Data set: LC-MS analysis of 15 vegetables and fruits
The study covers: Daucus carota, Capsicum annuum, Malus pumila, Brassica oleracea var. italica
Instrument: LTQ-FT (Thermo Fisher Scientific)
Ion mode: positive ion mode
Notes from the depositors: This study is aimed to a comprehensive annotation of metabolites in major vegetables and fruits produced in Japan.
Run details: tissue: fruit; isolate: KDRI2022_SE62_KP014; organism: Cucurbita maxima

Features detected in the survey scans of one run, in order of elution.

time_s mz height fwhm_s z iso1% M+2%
1811 745.536 3.2e3 29 - - -
1816 265.175 2.1e4 27 - - -
1816 508.202 2.0e4 43 - - -
1816 461.210 1.2e4 15 - - -
1816 959.680 7.2e3 106 - - -
1816 242.100 6.0e3 20 - - -
1816 847.070 5.6e3 54 - - -
1816 846.060 5.5e3 43 - - -
1822 294.263 7.3e3 915 - - -
1822 435.126 6.0e3 39 - - -
1822 414.196 5.9e3 31 - - -
1822 967.427 4.9e3 33 - - -
1826 464.175 2.1e4 19 - - -
1829 506.187 5.0e3 47 - - -
1835 442.226 6.2e3 23 - - -
1835 310.185 4.7e3 23 - - -
1835 309.095 3.6e3 33 - - -
1835 332.279 3.2e3 113 - - -
1839 277.118 3.4e4 37 - - -
1839 430.168 1.6e4 33 - - -
1839 529.130 1.5e4 64 - - -
1839 396.151 1.4e4 16 - - -
1839 513.158 8.5e3 16 - - -
1845 307.102 6.5e3 22 - - -
1845 398.202 6.4e3 18 - - -
1845 388.163 6.0e3 18 - - -
1845 381.063 4.9e3 14 - - -
1845 370.171 4.2e3 18 - - -
1849 360.132 1.8e4 27 - - -
1849 318.154 6.3e3 24 - - -
1849 379.206 4.3e3 15 - - -
1849 365.086 4.2e3 18 - - -
1849 333.299 4.1e3 247 - - -
1853 610.566 5.2e3 79 - - -
1853 378.175 3.6e3 21 - - -
1857 514.213 9.8e3 14 - - -
1857 456.142 9.8e3 71 - - -
1857 298.185 3.1e3 18 - - -
1860 424.255 8.5e3 18 - - -
1860 399.186 8.4e3 22 - - -
1860 429.208 4.0e3 15 - - -
1863 674.258 2.1e4 28 - - -
1863 452.284 1.1e4 18 - - -
1863 389.216 5.1e3 26 - - -
1863 676.266 3.4e3 20 - - -
1863 472.198 3.1e3 23 - - -
1871 568.163 5.7e3 30 - - -
1871 342.212 5.7e3 16 - - -
1871 670.227 5.5e3 27 - - -
1871 229.155 4.9e3 28 - - -
1871 688.238 4.9e3 31 - - -
1871 751.774 3.6e3 50 - - -
1875 584.204 1.8e4 24 - - -
1875 967.410 5.3e3 57 - - -
1875 350.327 3.3e3 33 - - -
1880 587.193 1.8e4 25 - - -
1880 603.167 1.7e4 28 - - -
1880 582.239 1.6e4 31 1 26 -
1880 610.270 8.0e3 36 - - -
1880 386.144 7.9e3 16 - - -
1880 431.200 7.3e3 34 - - -
1880 424.100 7.2e3 34 - - -
1880 403.171 5.8e3 30 - - -
1880 408.126 4.5e3 34 - - -
1880 224.092 4.2e3 30 - - -
1880 199.029 3.8e3 118 - - -
1884 360.164 4.6e3 21 - - -
1884 437.345 4.3e3 253 - - -
1884 353.063 4.2e3 13 - - -
1887 353.134 1.2e4 20 - - -
1887 525.171 8.4e3 54 - - -
1887 332.133 8.3e3 25 - - -
1893 642.207 1.8e4 51 - - -
1893 346.196 1.1e4 15 - - -
1893 255.134 3.8e3 24 - - -
1893 319.283 3.0e3 18 - - -
1899 377.123 9.3e3 19 - - -
1899 384.185 6.1e3 12 - - -
1902 359.112 7.7e3 19 - - -
1902 477.184 4.7e3 12 - - -
1902 458.159 3.9e3 24 - - -
1905 272.131 5.9e3 12 - - -
1905 424.251 3.2e3 15 - - -
1908 328.142 7.5e3 19 - - -
1908 643.208 5.8e3 47 - - -
1908 751.761 3.1e3 26 - - -
1911 636.825 8.4e3 13 2 81 -
1914 325.210 7.1e3 932 - - -
1914 625.516 6.4e3 13 - - -
1914 338.108 5.8e3 16 - - -
1914 394.164 3.5e3 22 - - -
1918 516.232 2.0e4 14 - - -
1918 436.341 1.5e4 266 - - -
1918 247.129 8.4e3 21 - - -
1918 478.111 6.7e3 16 - - -
1922 610.270 1.3e4 25 - - -
1922 353.133 9.5e3 19 - - -
1922 392.287 6.7e3 169 - - -
1925 603.168 1.4e4 36 - - -
1925 401.140 4.2e3 22 - - -
1929 396.184 3.0e3 54 - - -
1933 582.239 3.3e4 33 1 29 -
1933 587.193 1.5e4 29 - - -
1933 229.154 9.9e3 25 - - -
1939 441.137 4.9e4 29 - - -
1939 448.253 3.1e4 22 1 23 -
1939 420.222 2.9e4 22 - - -
1939 458.164 1.7e4 29 1 19 -
1939 423.128 1.4e4 32 - - -
1939 403.195 1.1e4 22 - - -
1939 514.213 1.0e4 22 - - -
1939 385.185 8.5e3 22 - - -
1939 425.177 7.4e3 22 - - -
1939 405.117 5.5e3 26 - - -
1939 239.149 4.6e3 22 - - -
1939 365.195 3.9e3 26 - - -
1939 370.206 3.7e3 18 - - -
1943 307.102 4.6e4 22 - - -
1943 353.144 2.7e4 17 - - -
1943 391.099 2.0e4 22 - - -
1943 375.126 1.6e4 22 - - -
1943 441.243 8.0e3 25 - - -
1943 348.129 5.7e3 17 - - -
1943 442.166 4.9e3 17 - - -
1943 289.091 4.6e3 17 - - -
1943 841.129 3.5e3 37 - - -
1947 662.287 2.2e4 15 - - -
1947 199.987 1.3e4 31 - - -
1947 227.982 1.2e4 27 - - -
1947 274.006 6.5e3 31 - - -
1950 261.108 7.0e3 20 - - -
1950 345.130 6.0e3 37 - - -
1950 253.119 3.6e3 21 - - -
1954 386.201 4.6e4 18 - - -
1954 414.233 3.3e4 18 - - -
1954 442.227 1.5e4 18 - - -
1954 389.119 5.5e3 27 - - -
1954 339.154 5.1e3 33 - - -
1954 1124.108 3.5e3 49 - - -
1954 378.356 3.1e3 46 - - -
1959 666.277 4.3e4 19 1 34 -
1959 614.737 1.2e4 101 - - -
1959 412.116 5.5e3 18 - - -
1966 843.093 1.0e4 60 - - -
1970 396.186 3.6e4 26 - - -
1970 353.133 1.5e4 26 - - -
1970 490.210 1.3e4 21 - - -
1970 367.150 1.0e4 26 - - -
1975 509.172 1.5e4 24 - - -
1975 590.242 7.2e3 19 - - -
1980 379.138 3.3e4 23 - - -
1980 414.173 2.4e4 18 - - -
1980 397.149 2.3e4 23 - - -
1980 255.090 2.3e4 24 - - -
1980 307.168 2.0e4 23 - - -
1980 361.127 1.3e4 23 - - -
1980 612.644 9.9e3 32 - - -
1985 674.255 5.1e3 34 - - -
1990 363.143 6.5e3 18 - - -
1993 393.585 6.3e3 38 - - -
1993 348.070 3.7e3 30 - - -
1993 423.128 3.6e3 13 - - -
1993 366.211 3.1e3 13 - - -
1996 503.184 1.8e4 13 - - -
1996 786.163 1.7e4 43 - - -
1996 475.239 6.7e3 22 - - -
1999 642.207 4.3e4 25 1 28 -
2003 427.159 3.5e4 17 1 22 -
2007 650.280 8.9e3 19 - - -
2007 339.118 8.0e3 18 - - -
2007 409.148 7.1e3 14 - - -
2007 439.100 5.8e3 38 - - -
2007 787.167 5.4e3 41 - - -
2007 319.283 3.0e3 31 - - -
2010 255.090 3.0e4 19 2 20 -
2010 509.173 2.2e4 19 - - -
2010 690.295 1.6e4 18 - - -
2010 453.207 5.6e3 15 - - -
2014 534.311 7.1e3 15 - - -
2014 400.217 4.8e3 15 - - -
2019 386.201 4.9e4 15 - - -
2019 463.171 4.9e4 18 1 20 -
2019 486.247 3.3e4 15 1 22 -
2019 479.145 2.3e4 18 1 17 -
2019 407.131 1.9e4 21 1 30 -
2019 414.233 1.4e4 15 - - -
2019 391.157 1.4e4 15 - - -
2019 328.138 9.6e3 27 - - -
2022 300.107 1.6e4 27 - - -
2022 330.154 1.4e4 20 - - -
2022 647.232 8.7e3 20 - - -
2022 482.158 7.5e3 24 - - -
2022 666.205 7.0e3 19 - - -
2022 663.203 5.4e3 18 - - -
2025 642.274 2.4e4 16 - - -
2025 295.117 1.4e4 20 - - -
2025 678.158 9.3e3 16 - - -
2025 332.101 7.6e3 16 - - -
2025 298.025 6.6e3 24 - - -
2025 237.581 5.8e3 19 - - -
2025 445.184 5.5e3 12 - - -
2025 353.134 4.6e3 20 - - -
2028 691.317 7.1e3 44 - - -
2028 321.037 6.4e3 27 - - -
2031 354.176 8.4e3 13 - - -
2034 668.220 2.3e4 25 - - -
2038 895.406 2.1e4 22 - - -
2038 529.238 1.9e4 17 - - -
2038 643.936 7.7e3 24 - - -
2038 847.062 7.6e3 74 - - -
2042 246.123 4.2e4 17 - - -
2042 673.219 3.0e4 27 - - -
2042 612.644 2.7e4 27 - - -
2042 747.086 2.3e4 27 - - -
2042 750.202 2.2e4 88 - - -
2042 704.286 2.1e4 21 - - -
2042 674.481 2.0e4 25 - - -
2042 261.144 1.9e4 20 - - -
2042 613.294 1.8e4 17 - - -
2042 595.373 1.7e4 25 - - -
2042 964.821 1.7e4 65 - - -
2042 959.671 1.5e4 27 - - -
2042 967.415 1.4e4 33 - - -
2042 615.791 1.1e4 58 - - -
2042 674.260 7.5e3 20 - - -
2047 610.560 1.3e4 55 - - -
2047 398.200 1.1e4 13 - - -
2047 751.771 7.5e3 53 - - -
2055 414.132 4.3e4 19 - - -
2055 397.169 1.9e4 14 - - -
2055 379.159 1.9e4 14 - - -
2062 517.205 1.4e4 13 - - -
2062 727.266 1.2e4 13 - - -
2062 319.283 3.8e3 23 - - -
2064 427.195 4.0e4 16 1 19 -
2064 445.206 2.3e4 19 - - -
2064 467.188 1.2e4 19 - - -
2064 864.381 1.2e4 15 - - -
2068 585.232 2.9e4 16 - - -
2068 901.277 2.5e4 16 1 46 -
2068 847.358 2.1e4 15 1 44 -
2068 713.301 2.0e4 17 - - -
2068 281.113 1.1e4 35 - - -
2068 283.174 5.6e3 17 - - -
2071 503.084 4.6e4 27 1 20 -
2071 614.738 2.0e4 25 - - -
2071 491.260 1.6e4 34 - - -
2071 447.125 9.8e3 31 - - -
2071 967.428 8.4e3 25 - - -
2071 839.156 7.1e3 59 - - -
2071 1124.096 7.0e3 18 - - -
2071 420.087 3.2e3 13 - - -
2074 683.266 4.3e4 25 1 36 -
2074 369.165 2.5e4 15 - - -
2074 688.281 1.8e4 13 - - -
2074 1260.396 1.7e4 15 - - -
2074 502.077 1.7e4 24 - - -
2074 748.640 1.3e4 133 - - -
2074 501.136 1.3e4 22 - - -
2074 1261.376 1.2e4 19 - - -
2074 856.226 1.1e4 19 - - -
2074 575.163 9.1e3 19 - - -
2074 490.232 7.2e3 12 - - -
2074 436.182 7.0e3 22 - - -
2074 670.706 7.0e3 24 - - -
2076 631.195 4.8e4 19 2 60 -
2076 827.294 4.6e4 27 1 38 -
2076 824.274 4.2e4 15 1 34 -
2076 535.180 4.1e4 13 1 22 -
2076 824.786 3.6e4 19 - - -
2076 375.144 3.1e4 15 - - -
2076 849.280 2.8e4 19 1 34 -
2076 565.212 2.6e4 13 - - -
2076 446.202 2.6e4 22 1 23 -
2076 677.019 2.6e4 226 - - -
2076 591.135 2.5e4 19 - - -
2076 422.133 2.3e4 22 2 34 -
2076 213.091 2.1e4 13 - - -
2076 473.123 2.1e4 31 - - -
2076 715.220 2.1e4 15 - - -
2076 1033.352 1.6e4 15 1 67 -
2076 1025.864 1.4e4 10 - - -
2076 582.241 1.3e4 17 - - -
2076 843.263 1.1e4 24 - - -
2076 959.663 9.8e3 39 - - -
2076 675.327 7.9e3 18 - - -
2076 847.072 7.8e3 20 - - -
2078 434.202 1.8e4 24 1 26 -
2078 619.310 1.1e4 9 - - -
2078 473.214 8.7e3 22 - - -
2081 692.349 2.5e4 15 1 32 -
2081 333.205 1.8e4 15 - - -
2081 495.259 1.3e4 12 - - -
2081 513.268 1.1e4 18 - - -
2081 262.083 9.9e3 27 - - -
2081 351.215 8.7e3 10 - - -
2081 406.169 8.0e3 13 - - -
2086 329.122 9.1e3 30 - - -
2086 279.158 3.5e3 114 - - -
2089 368.156 1.7e4 12 - - -
2089 785.191 1.2e4 15 - - -
2089 385.186 1.2e4 17 - - -
2089 223.132 1.0e4 15 - - -
2092 311.113 5.8e3 14 - - -
2095 538.231 4.0e4 17 - - -
2095 374.180 2.5e4 17 1 17 -
2095 490.211 9.2e3 14 - - -
2095 299.112 5.8e3 14 - - -
2095 368.227 5.5e3 17 - - -
2098 504.226 4.5e4 18 1 26 -
2098 367.078 3.6e4 17 - - -
2098 351.104 1.9e4 17 - - -
2098 204.086 1.0e4 52 - - -
2098 390.176 1.0e4 17 - - -
2098 576.208 8.1e3 14 - - -
2098 705.122 7.4e3 14 - - -
2098 424.069 7.0e3 21 - - -
2098 847.060 4.7e3 18 - - -
2103 340.196 1.2e4 22 - - -
2103 312.166 7.1e3 19 - - -
2103 964.821 7.0e3 19 - - -
2103 426.196 4.5e3 15 - - -
2103 195.088 3.9e3 28 - - -
2103 398.165 3.6e3 37 - - -
2106 601.210 6.3e3 25 - - -
2106 511.139 4.4e3 19 - - -
2110 360.165 4.5e4 19 1 19 -
2110 365.120 1.6e4 19 - - -
2110 596.253 1.6e4 29 - - -
2110 388.196 1.1e4 15 - - -
2110 381.094 9.5e3 19 - - -
2110 353.133 6.9e3 23 - - -
2110 499.190 5.3e3 32 - - -
2110 351.164 4.9e3 11 - - -
2114 482.157 8.5e3 15 - - -
2114 318.118 7.9e3 20 - - -
2118 370.206 4.4e4 20 1 20 -
2118 237.123 2.3e4 20 - - -
2118 649.290 2.2e4 16 - - -
2118 365.195 2.2e4 20 - - -
2118 419.131 1.9e4 35 1 19 -
2118 325.149 1.8e4 20 - - -
2118 347.131 1.7e4 16 - - -
2118 363.105 1.7e4 16 - - -
2118 403.157 1.6e4 31 - - -
2118 671.287 8.5e3 16 - - -
2118 381.175 8.1e3 20 - - -
2122 752.332 2.0e4 17 - - -
2122 434.274 1.5e4 17 - - -
2122 408.132 4.8e3 16 - - -
2126 428.191 5.2e4 20 - - -
2126 349.200 5.2e4 20 1 22 -
2126 607.215 1.8e4 21 - - -
2126 411.165 1.6e4 17 - - -
2126 614.737 1.5e4 177 - - -
2126 630.289 1.2e4 17 - - -
2126 547.275 1.1e4 13 - - -
2126 547.138 8.6e3 17 - - -
2126 329.138 7.4e3 20 - - -
2126 352.196 6.6e3 16 - - -
2126 374.143 5.9e3 20 - - -
2131 668.222 3.3e4 20 1 30 -
2131 808.360 2.3e4 16 - - -
2131 357.133 1.1e4 16 - - -
2131 778.366 1.0e4 16 - - -
2131 295.102 7.9e3 31 - - -
2131 434.085 4.8e3 28 - - -
2135 439.217 4.8e4 15 1 22 -
2135 803.413 1.7e4 11 - - -
2135 456.244 1.4e4 15 - - -
2135 506.187 9.3e3 31 - - -
2135 472.144 8.9e3 19 - - -
2135 442.229 7.3e3 27 - - -
2135 469.274 4.8e3 23 - - -
2135 412.217 3.5e3 31 - - -
2138 504.224 1.3e4 14 - - -
2138 561.290 1.1e4 19 - - -
2141 596.327 2.2e4 19 - - -
2141 436.342 1.2e4 302 - - -
2141 672.285 9.1e3 28 - - -
2141 402.178 6.9e3 23 - - -
2141 601.285 4.5e3 14 - - -
2145 369.165 1.7e4 20 - - -
2149 597.180 1.4e4 15 - - -
2149 404.189 5.0e3 27 - - -
2153 347.185 3.0e4 17 - - -
2153 538.231 2.7e4 13 - - -
2153 457.111 2.0e4 22 - - -
2153 304.139 1.7e4 22 - - -
2153 406.222 1.3e4 13 - - -
2153 583.215 9.4e3 18 - - -
2153 962.240 7.7e3 91 - - -
2153 562.952 4.0e3 63 - - -
2158 312.165 4.2e4 18 1 11 -
2158 313.143 4.1e4 18 - - -
2158 331.154 3.7e4 18 - - -
2158 372.180 3.6e4 18 1 34 -
2158 340.196 2.4e4 23 - - -
2158 679.257 1.9e4 18 - - -
2158 370.170 1.8e4 22 - - -
